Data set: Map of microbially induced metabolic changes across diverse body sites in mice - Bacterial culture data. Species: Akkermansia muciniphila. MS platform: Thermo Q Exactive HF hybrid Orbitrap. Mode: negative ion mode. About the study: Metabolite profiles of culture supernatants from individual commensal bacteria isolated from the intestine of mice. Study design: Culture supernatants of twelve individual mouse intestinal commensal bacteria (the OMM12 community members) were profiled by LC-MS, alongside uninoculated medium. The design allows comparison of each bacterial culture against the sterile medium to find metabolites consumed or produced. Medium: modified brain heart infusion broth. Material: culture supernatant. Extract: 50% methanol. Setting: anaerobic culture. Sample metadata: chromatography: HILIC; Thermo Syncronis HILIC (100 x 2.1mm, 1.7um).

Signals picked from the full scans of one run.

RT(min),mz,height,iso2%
8.61,502.249,1.8e4,-
8.61,267.010,1.8e4,-
8.61,297.020,1.8e4,-
8.61,329.181,1.4e4,-
8.61,341.218,1.2e4,-
8.61,425.213,1.2e4,-
8.62,245.022,1.1e5,-
8.62,213.085,9.8e4,-
8.62,315.202,8.2e4,-
8.62,147.066,7.8e4,-
8.62,161.045,7.7e4,-
8.62,386.239,5.9e4,-
8.62,333.058,5.0e4,-
8.62,133.050,4.7e4,-
8.62,359.192,4.1e4,-
8.62,306.093,4.0e4,-
8.62,133.014,3.5e4,-
8.62,207.050,2.9e4,-
8.62,118.050,2.6e4,-
8.62,168.066,2.5e4,-
8.62,175.060,1.9e4,-
8.62,340.161,1.9e4,-
8.62,444.171,1.6e4,-
8.62,293.027,1.5e4,-
8.63,373.207,8.2e4,-
8.63,406.218,7.5e4,-
8.63,462.182,5.1e4,-
8.63,317.145,4.2e4,-
8.63,389.130,4.1e4,-
8.63,224.067,3.9e4,-
8.63,404.140,3.5e4,-
8.63,171.040,2.7e4,-
8.63,217.118,2.2e4,-
8.63,402.234,2.0e4,-
8.63,500.282,1.9e4,-
8.63,361.135,1.6e4,-
8.63,401.213,1.6e4,-
8.64,322.043,7.4e4,-
8.64,145.931,4.4e4,-
8.64,100.926,3.5e4,-
8.64,532.235,2.3e4,-
8.64,326.145,1.9e4,-
8.64,444.244,1.2e4,-
8.66,677.335,1.2e5,-
8.66,274.151,4.1e4,-
8.66,201.051,1.6e4,-
8.67,362.049,6.7e4,-
8.67,283.103,4.9e4,-
8.67,268.104,4.8e4,-
8.67,549.214,4.4e4,-
8.67,211.083,4.2e4,-
8.67,171.910,4.0e4,-
8.67,260.087,3.1e4,-
8.67,316.059,2.5e4,-
8.67,446.260,2.0e4,-
8.67,300.047,1.9e4,-
8.67,443.629,1.8e4,-
8.67,219.061,1.5e4,-
8.67,247.056,1.5e4,-
8.67,318.129,1.3e4,-
8.67,312.130,1.3e4,-
8.67,515.281,1.3e4,-
8.67,287.146,1.2e4,-
8.68,375.114,1.1e5,-
8.68,282.119,8.7e4,-
8.68,260.135,7.6e4,-
8.68,239.015,3.5e4,-
8.68,487.208,2.0e4,-
8.69,245.124,1.2e5,-
8.69,113.926,1.2e5,-
8.69,102.932,7.3e4,-
8.69,117.919,6.2e4,-
8.69,469.276,5.9e4,-
8.69,129.936,5.5e4,-
8.69,114.988,4.9e4,-
8.69,226.965,3.8e4,-
8.69,128.928,3.2e4,-
8.69,174.925,2.0e4,-
8.69,102.988,1.9e4,-
8.69,97.931,1.8e4,-
8.69,460.221,1.8e4,-
8.69,260.124,1.8e4,-
8.69,174.933,1.4e4,-
8.69,163.897,1.4e4,-
8.69,84.938,1.4e4,-
8.69,303.166,1.3e4,-
8.71,201.957,9.4e4,-
8.71,142.928,6.4e4,-
8.71,302.145,4.3e4,-
8.71,217.118,2.3e4,-
8.71,160.935,1.7e4,-
8.71,157.967,1.4e4,-
8.72,345.176,2.4e4,-
8.72,361.171,2.4e4,-
8.72,378.186,1.8e4,-
8.72,540.169,1.4e4,-
8.72,375.187,1.3e4,-
8.73,301.161,7.9e4,-
8.73,273.155,5.3e4,-
8.73,331.161,4.4e4,-
8.74,621.198,3.2e4,-
8.74,210.949,2.1e4,-
8.74,492.292,1.3e4,-
8.75,292.922,7.9e4,-
8.75,216.927,7.6e4,-
8.75,229.936,7.3e4,-
8.75,347.155,6.6e4,-
8.75,287.993,6.2e4,-
8.75,296.818,4.2e4,-
8.75,226.829,4.1e4,-
8.75,243.930,3.5e4,-
8.75,188.941,3.5e4,-
8.75,203.103,2.9e4,-
8.75,382.074,2.7e4,-
8.75,134.865,2.7e4,-
8.75,80.963,2.7e4,-
8.75,395.239,2.4e4,-
8.75,237.896,2.3e4,-
8.75,115.003,2.1e4,-
8.75,314.904,1.9e4,-
8.75,185.946,1.9e4,-
8.75,186.933,1.7e4,-
8.75,224.802,1.7e4,-
8.75,386.275,1.6e4,-
8.75,288.130,1.6e4,-
8.75,157.930,1.5e4,-
8.75,179.884,1.3e4,-
8.77,142.974,1.3e5,-
8.77,112.040,1.3e5,-
8.77,147.029,1.2e5,-
8.77,88.988,6.2e4,-
8.77,198.892,4.8e4,-
8.77,145.014,4.1e4,-
8.77,260.124,3.8e4,-
8.77,117.019,3.2e4,-
8.77,504.145,2.9e4,-
8.77,101.024,2.6e4,-
8.77,202.119,2.5e4,-
8.77,241.891,2.4e4,-
8.77,375.150,2.2e4,-
8.77,180.930,2.2e4,-
8.77,224.881,1.8e4,-
8.77,390.868,1.7e4,-
8.77,251.876,1.4e4,-
8.77,186.964,1.3e4,-
8.77,304.066,1.2e4,-
8.77,198.894,1.2e4,-
8.78,190.017,1.2e5,-
8.78,61.988,8.3e4,-
8.78,208.916,8.1e4,-
8.78,259.021,6.8e4,-
8.78,251.912,6.3e4,-
8.78,278.897,5.8e4,-
8.78,216.853,3.4e4,-
8.78,149.045,3.1e4,-
8.78,403.134,2.4e4,-
8.78,402.197,2.4e4,-
8.78,129.019,1.8e4,-
8.78,248.908,1.7e4,-
8.78,180.921,1.7e4,-
8.78,330.869,1.4e4,-
8.78,288.107,1.3e4,-
8.78,117.055,1.3e4,-
8.78,306.967,1.2e4,-
8.79,165.018,7.5e4,-
8.79,161.045,7.4e4,-
8.79,178.948,6.7e4,-
8.79,296.064,5.1e4,32
8.79,304.912,4.1e4,-
8.79,242.942,3.7e4,-
8.79,215.066,3.0e4,-
8.79,515.317,2.4e4,-
8.79,531.192,2.3e4,-
8.79,549.177,2.2e4,-
8.79,550.189,1.9e4,-
8.79,248.904,1.2e4,-
8.80,275.124,6.3e4,-
8.80,96.987,4.5e4,-
8.80,164.926,1.9e4,-
8.80,121.029,1.9e4,-
8.80,503.208,1.6e4,-
8.81,194.905,1.2e5,-
8.81,282.156,9.6e4,-
8.81,137.035,5.8e4,-
8.81,118.926,2.2e4,-
8.83,175.959,9.4e4,-
8.83,289.114,2.4e4,-
8.84,117.928,8.4e4,-
8.84,100.926,2.9e4,-
8.84,301.198,1.8e4,-
8.85,273.192,2.4e4,-
8.85,100.914,1.3e4,-
8.85,398.250,1.2e4,-
8.86,171.910,5.7e4,-
8.86,132.867,5.3e4,-
8.86,117.919,4.8e4,-
8.86,134.864,3.2e4,-
8.86,134.865,2.5e4,-
8.88,158.938,6.1e4,-
8.88,203.928,1.8e4,-
